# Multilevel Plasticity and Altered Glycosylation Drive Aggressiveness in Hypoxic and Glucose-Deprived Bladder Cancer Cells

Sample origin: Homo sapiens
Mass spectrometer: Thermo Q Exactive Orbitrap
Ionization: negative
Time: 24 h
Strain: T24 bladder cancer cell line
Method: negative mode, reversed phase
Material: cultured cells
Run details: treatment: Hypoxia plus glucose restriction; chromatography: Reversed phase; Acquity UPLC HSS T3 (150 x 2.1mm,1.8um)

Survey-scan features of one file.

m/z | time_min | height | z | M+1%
148.9059 | 14.57 | 4.8e5 | - | -
160.9351 | 14.57 | 5.1e4 | - | -
224.8562 | 14.57 | 5.0e4 | - | -
249.9709 | 14.57 | 4.4e4 | - | -
337.3124 | 14.59 | 3.0e5 | 1 | 26
116.9332 | 14.59 | 1.4e5 | - | -
794.5454 | 14.62 | 2.8e5 | - | -
112.9541 | 14.62 | 9.0e4 | - | -
135.0440 | 14.62 | 4.7e4 | - | -
182.8743 | 14.62 | 4.7e4 | - | -
146.0352 | 14.62 | 4.5e4 | - | -
229.9979 | 14.64 | 4.8e4 | - | -
134.0352 | 14.66 | 5.7e4 | - | -
246.8054 | 14.66 | 5.5e4 | - | -
182.9214 | 14.66 | 4.3e4 | - | -
128.9960 | 14.68 | 1.6e5 | - | -
103.0391 | 14.68 | 4.6e4 | - | -
158.8705 | 14.73 | 4.3e5 | - | -
160.8678 | 14.73 | 3.1e5 | - | -
862.5571 | 14.73 | 2.8e5 | 1 | 43
162.8656 | 14.73 | 1.3e5 | - | -
703.5219 | 14.73 | 8.4e4 | - | -
145.0864 | 14.73 | 5.4e4 | - | -
188.9354 | 14.73 | 4.7e4 | - | -
200.9546 | 14.73 | 4.3e4 | - | -
116.9614 | 14.75 | 6.0e4 | - | -
180.9233 | 14.75 | 4.5e4 | - | -
124.0337 | 14.75 | 4.5e4 | - | -
146.0164 | 14.77 | 5.0e4 | - | -
127.0005 | 14.77 | 4.7e4 | - | -
156.9912 | 14.79 | 6.0e4 | - | -
808.5098 | 14.82 | 1.2e5 | - | -
463.3115 | 14.82 | 6.0e4 | - | -
377.2742 | 14.82 | 6.0e4 | - | -
837.5440 | 14.82 | 4.3e4 | - | -
369.8792 | 14.84 | 4.5e4 | - | -
227.9740 | 14.86 | 5.3e4 | - | -
208.0979 | 14.86 | 4.6e4 | - | -
84.0080 | 14.88 | 1.4e5 | - | -
771.5210 | 14.88 | 5.5e4 | - | -
116.9243 | 14.88 | 5.2e4 | - | -
135.0443 | 14.88 | 4.9e4 | - | -
128.9961 | 14.91 | 1.7e5 | - | -
372.9895 | 14.91 | 5.4e4 | - | -
230.9867 | 14.91 | 4.7e4 | - | -
156.9911 | 14.95 | 6.3e4 | - | -
148.9059 | 14.97 | 4.6e5 | - | -
116.9332 | 14.97 | 1.7e5 | - | -
217.0984 | 14.97 | 4.9e4 | - | -
101.0010 | 14.97 | 4.6e4 | - | -
749.5775 | 14.97 | 4.6e4 | - | -
182.8743 | 14.97 | 4.5e4 | - | -
268.0059 | 15.00 | 1.1e5 | - | -
214.8328 | 15.00 | 4.9e4 | - | -
807.5063 | 15.02 | 2.6e5 | - | -
766.5168 | 15.02 | 1.6e5 | - | -
803.5670 | 15.02 | 1.4e5 | - | -
790.5637 | 15.02 | 7.7e4 | - | -
112.9889 | 15.02 | 7.3e4 | - | -
765.5611 | 15.02 | 6.0e4 | - | -
864.5697 | 15.02 | 4.9e4 | - | -
182.9218 | 15.02 | 4.6e4 | - | -
128.9960 | 15.06 | 1.6e5 | - | -
779.5617 | 15.06 | 7.4e4 | - | -
146.0055 | 15.06 | 6.6e4 | - | -
807.5856 | 15.06 | 4.4e4 | - | -
156.9912 | 15.09 | 5.8e4 | - | -
200.0326 | 15.09 | 4.5e4 | - | -
160.9350 | 15.11 | 4.9e4 | - | -
716.5262 | 15.13 | 7.3e4 | - | -
465.3058 | 15.15 | 6.2e5 | 1 | 29
729.5385 | 15.15 | 8.9e4 | - | -
715.5149 | 15.15 | 6.2e4 | - | -
112.9910 | 15.17 | 4.3e4 | - | -
764.5578 | 15.20 | 1.3e5 | - | -
220.9626 | 15.20 | 6.2e4 | - | -
158.9869 | 15.20 | 4.5e4 | - | -
128.9961 | 15.22 | 1.6e5 | - | -
725.5151 | 15.22 | 8.9e4 | 1 | 49
156.9896 | 15.22 | 7.1e4 | - | -
906.6201 | 15.24 | 2.2e5 | 1 | 55
585.4871 | 15.24 | 1.0e5 | 1 | 39
896.5907 | 15.24 | 9.5e4 | 1 | 55
923.6106 | 15.24 | 8.8e4 | 1 | 69
860.6131 | 15.24 | 4.5e4 | - | -
187.0975 | 15.26 | 4.2e4 | - | -
742.5422 | 15.29 | 8.5e4 | - | -
146.9750 | 15.29 | 5.7e4 | - | -
325.0897 | 15.29 | 4.7e4 | - | -
809.5123 | 15.29 | 4.7e4 | - | -
221.0792 | 15.29 | 4.4e4 | - | -
100.9326 | 15.31 | 3.7e5 | - | -
159.9752 | 15.31 | 3.3e5 | - | -
113.9255 | 15.31 | 2.2e5 | - | -
714.5110 | 15.31 | 1.4e5 | - | -
185.0327 | 15.31 | 8.7e4 | - | -
133.0150 | 15.31 | 8.4e4 | - | -
129.9905 | 15.31 | 7.3e4 | - | -
340.2132 | 15.31 | 6.4e4 | - | -
269.2494 | 15.31 | 6.4e4 | - | -
146.9712 | 15.31 | 6.2e4 | - | -
749.5327 | 15.31 | 6.1e4 | - | -
146.0055 | 15.31 | 5.3e4 | - | -
134.8993 | 15.31 | 5.3e4 | - | -
764.5235 | 15.31 | 4.7e4 | - | -
459.3287 | 15.31 | 4.6e4 | - | -
116.9202 | 15.33 | 5.7e5 | - | -
155.0208 | 15.33 | 1.5e5 | - | -
156.9805 | 15.33 | 1.5e5 | - | -
368.2430 | 15.33 | 9.3e4 | - | -
911.5685 | 15.33 | 8.2e4 | 1 | 66
173.8287 | 15.33 | 8.1e4 | - | -
323.2215 | 15.33 | 7.7e4 | - | -
291.9279 | 15.33 | 7.3e4 | - | -
855.5062 | 15.33 | 6.9e4 | - | -
737.5393 | 15.33 | 6.9e4 | - | -
136.9906 | 15.33 | 6.6e4 | - | -
146.9178 | 15.33 | 6.2e4 | - | -
347.9907 | 15.33 | 6.1e4 | - | -
156.9913 | 15.33 | 5.9e4 | - | -
134.8521 | 15.33 | 5.7e4 | - | -
194.8560 | 15.33 | 5.7e4 | - | -
137.9660 | 15.33 | 5.5e4 | - | -
99.0078 | 15.33 | 5.0e4 | - | -
169.0867 | 15.33 | 4.7e4 | - | -
128.0093 | 15.33 | 4.7e4 | - | -
569.4555 | 15.35 | 3.2e5 | 1 | 35
119.9461 | 15.35 | 3.1e5 | - | -
101.9799 | 15.35 | 1.6e5 | - | -
174.0017 | 15.35 | 1.3e5 | - | -
121.9433 | 15.35 | 1.1e5 | - | -
542.4367 | 15.35 | 8.8e4 | - | -
351.2528 | 15.35 | 8.6e4 | - | -
224.8564 | 15.35 | 5.6e4 | - | -
101.9328 | 15.35 | 5.0e4 | - | -
379.2536 | 15.35 | 4.3e4 | - | -
177.0163 | 15.35 | 4.2e4 | - | -
127.0254 | 15.38 | 1.7e5 | - | -
153.8680 | 15.38 | 1.7e5 | - | -
719.4900 | 15.38 | 1.2e5 | - | -
256.2370 | 15.38 | 1.0e5 | - | -
160.9350 | 15.38 | 8.9e4 | - | -
136.8979 | 15.38 | 6.8e4 | - | -
299.1984 | 15.38 | 6.0e4 | - | -
522.3241 | 15.38 | 5.4e4 | - | -
173.0817 | 15.38 | 5.2e4 | - | -
148.0255 | 15.38 | 4.8e4 | - | -
138.0302 | 15.38 | 4.3e4 | - | -
211.0487 | 15.40 | 2.3e5 | - | -
264.9690 | 15.40 | 2.2e5 | - | -
165.0189 | 15.40 | 1.1e5 | - | -
253.2180 | 15.40 | 9.2e4 | - | -
168.0021 | 15.40 | 5.2e4 | - | -
154.9650 | 15.40 | 4.3e4 | - | -
747.5208 | 15.42 | 2.8e5 | 1 | 67
132.9227 | 15.42 | 2.7e5 | - | -
156.0045 | 15.42 | 2.4e5 | - | -
859.5358 | 15.42 | 1.7e5 | - | -
117.9182 | 15.42 | 1.5e5 | - | -
773.5376 | 15.42 | 1.4e5 | 1 | 62
155.8651 | 15.42 | 9.6e4 | - | -
127.9473 | 15.42 | 8.1e4 | - | -
279.2338 | 15.42 | 5.4e4 | - | -
113.0235 | 15.42 | 4.9e4 | - | -
145.9632 | 15.42 | 4.9e4 | - | -
881.5224 | 15.44 | 1.6e5 | 1 | 53
161.0576 | 15.44 | 7.0e4 | - | -
477.3270 | 15.44 | 6.4e4 | - | -
199.8050 | 15.44 | 5.4e4 | - | -
175.0252 | 15.44 | 5.0e4 | - | -
212.0930 | 15.44 | 4.3e4 | - | -
208.0980 | 15.44 | 4.3e4 | - | -
112.0143 | 15.46 | 9.0e4 | - | -
110.9749 | 15.46 | 5.2e4 | - | -
370.9967 | 15.46 | 5.0e4 | - | -
202.0090 | 15.46 | 4.9e4 | - | -
97.0108 | 15.51 | 4.7e5 | - | -
108.0194 | 15.51 | 3.9e5 | - | -
747.5689 | 15.51 | 3.8e5 | 1 | 58
236.0444 | 15.51 | 3.8e5 | - | -
134.0465 | 15.51 | 2.1e5 | - | -
159.8690 | 15.53 | 6.5e5 | - | -
246.9371 | 15.53 | 6.3e5 | - | -
164.9471 | 15.53 | 6.1e5 | - | -
91.9382 | 15.53 | 6.0e5 | - | -
384.8761 | 15.53 | 6.0e5 | - | -
179.9025 | 15.53 | 5.9e5 | - | -
246.8487 | 15.53 | 5.7e5 | - | -
439.8881 | 15.53 | 5.7e5 | - | -
232.9239 | 15.53 | 5.6e5 | - | -
130.9652 | 15.53 | 5.3e5 | - | -
591.8412 | 15.53 | 4.9e5 | - | -
244.8074 | 15.53 | 4.4e5 | - | -
175.9512 | 15.53 | 4.3e5 | - | -
118.9412 | 15.53 | 4.2e5 | - | -
138.0190 | 15.53 | 4.1e5 | - | -
161.9479 | 15.53 | 4.1e5 | - | -
116.9854 | 15.53 | 3.9e5 | - | -
246.8053 | 15.53 | 3.8e5 | - | -
199.8498 | 15.53 | 3.1e5 | - | -
